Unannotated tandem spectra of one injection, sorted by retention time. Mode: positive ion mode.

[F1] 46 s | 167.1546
56.965|19
81.070|15
84.960|1000
85.963|12
102.970|264
109.065|34
118.035|12
120.981|146
125.986|56
128.020|36
130.982|21
138.992|14
143.997|95
144.998|64
146.030|29
162.008|10
167.155|243

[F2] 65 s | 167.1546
56.965|17
81.070|12
84.960|1000
85.963|11
89.060|52
102.970|262
109.065|34
120.981|152
125.987|77
128.020|45
138.992|17
143.997|96
146.030|23
151.097|32
162.008|11
167.155|208

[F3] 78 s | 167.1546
56.965|16
81.070|11
84.960|1000
85.963|15
102.970|255
109.065|34
120.981|135
125.987|61
128.020|37
138.992|16
143.997|98
146.030|20
162.007|23
167.155|193

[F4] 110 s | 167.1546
56.965|18
81.070|17
84.960|1000
102.970|255
109.065|33
120.981|130
123.081|11
125.987|66
128.020|38
138.992|11
143.997|107
146.030|26
162.008|18
167.155|195

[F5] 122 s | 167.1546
56.965|19
81.070|12
84.960|1000
85.963|15
102.970|244
109.065|31
120.981|133
123.081|13
125.987|63
128.020|35
138.992|17
143.997|100
146.030|24
162.008|14
167.155|189

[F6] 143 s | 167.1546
56.965|10
81.070|11
84.960|1000
85.963|19
89.060|12
102.970|254
109.065|37
120.981|135
125.987|65
128.020|34
138.992|15
143.997|106
146.030|32
162.007|12
167.155|174

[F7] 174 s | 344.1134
56.941|69
78.059|55
82.945|73
84.902|65
106.891|58
112.100|327
122.100|69
136.987|69
150.158|72
168.214|65
172.867|72
198.092|78
210.092|75
211.100|1000
212.104|151
217.026|94
300.123|699
301.127|197
302.020|245
331.325|71
344.113|222

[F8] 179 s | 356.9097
53.036|45
70.988|48
73.925|57
84.932|66
90.977|1000
105.991|53
159.843|62
186.835|61
216.908|60
220.935|684
255.862|73
288.923|328

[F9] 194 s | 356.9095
51.057|43
54.923|41
80.948|83
84.121|54
90.977|1000
209.895|56
220.935|666
288.018|55
288.922|218
314.138|65
320.012|55
330.346|57

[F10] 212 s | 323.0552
90.977|29
108.016|25
128.954|40
174.808|26
176.107|93
191.094|85
197.207|24
204.103|54
206.118|1000
207.121|256
208.134|41
222.113|125
232.097|36
256.098|50
292.118|383
306.134|164
323.056|446

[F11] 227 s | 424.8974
62.982|81
90.977|1000
151.170|49
220.935|483
288.922|260
358.884|59
384.330|56
412.986|48

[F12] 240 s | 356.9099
61.076|34
80.948|48
87.932|35
89.060|36
90.977|1000
133.086|36
164.921|34
220.935|683
288.922|330
294.719|41

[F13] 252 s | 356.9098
64.897|26
90.977|1000
140.069|32
220.935|548
248.784|37
273.897|33
288.922|300

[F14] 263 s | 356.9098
58.009|23
80.948|26
90.977|1000
91.891|57
220.935|675
221.938|43
288.922|369
293.052|32

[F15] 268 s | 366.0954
80.948|56
81.886|34
82.977|32
90.977|190
91.890|46
91.893|39
94.037|33
95.889|42
106.003|34
108.986|33
137.032|37
150.051|36
158.924|42
182.929|32
220.935|44
299.326|45
353.964|42
366.095|1000

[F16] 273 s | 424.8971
80.948|43
90.977|1000
91.891|52
146.931|44
220.935|644
254.150|39
286.696|43
288.922|413
316.194|47

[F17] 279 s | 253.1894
69.070|64
80.948|87
97.065|51
99.021|53
109.101|99
111.125|62
115.076|66
121.102|98
123.042|140
123.081|68
125.987|52
128.954|65
137.097|136
140.144|96
159.116|87
165.089|77
179.107|55
183.149|56
184.890|86
198.075|54
213.029|55
253.189|1000

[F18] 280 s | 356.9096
67.932|28
68.884|25
80.948|37
89.060|31
90.977|1000
91.980|30
98.966|32
144.066|28
174.897|28
220.935|537
228.859|27
244.103|31
288.922|263
315.916|32

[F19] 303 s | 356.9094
53.913|29
73.963|26
80.948|82
90.977|1000
91.890|67
115.105|29
143.035|32
158.037|31
162.916|32
220.935|500
229.142|35
288.922|276
291.739|34
328.782|30
330.098|213
355.212|31

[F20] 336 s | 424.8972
64.978|50
90.977|1000
118.988|55
158.964|58
210.909|60
220.935|682
288.922|341

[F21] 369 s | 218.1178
57.071|22
58.060|24
64.978|23
80.948|66
82.945|710
89.060|45
90.977|173
106.849|24
153.937|25
176.108|26
176.972|102
177.882|24
190.123|34
218.118|1000

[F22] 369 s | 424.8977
56.971|34
57.070|36
64.978|81
82.945|46
89.060|68
90.977|1000
91.892|47
149.072|44
177.113|49
195.123|77
199.990|46
220.935|455
242.991|45
251.049|48
263.281|46
288.922|274
322.667|48
327.121|40

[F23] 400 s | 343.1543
50.958|14
80.948|121
82.945|36
90.977|105
91.054|16
105.034|619
106.037|44
137.097|14
140.069|21
145.823|16
162.907|20
163.076|1000
164.079|88
184.889|21

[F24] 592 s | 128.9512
77.999|56
86.007|63
87.004|1000
87.055|16
88.953|39
96.009|166
97.008|20
98.014|16
110.020|69
111.969|32
112.967|18
113.964|419

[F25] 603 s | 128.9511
77.999|70
86.007|61
87.004|1000
87.055|20
88.953|43
95.012|13
96.009|180
97.008|34
100.025|18
105.003|16
110.020|72
111.969|27
113.964|412
120.024|14

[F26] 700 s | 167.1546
56.965|18
84.960|1000
102.970|253
109.065|27
120.981|131
125.987|65
128.020|35
138.992|14
143.997|91
146.030|25
162.007|12
167.155|251

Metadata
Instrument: Q Exactive
Run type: pooled QC
Study: Nicotine Feeding Response Metabolomics
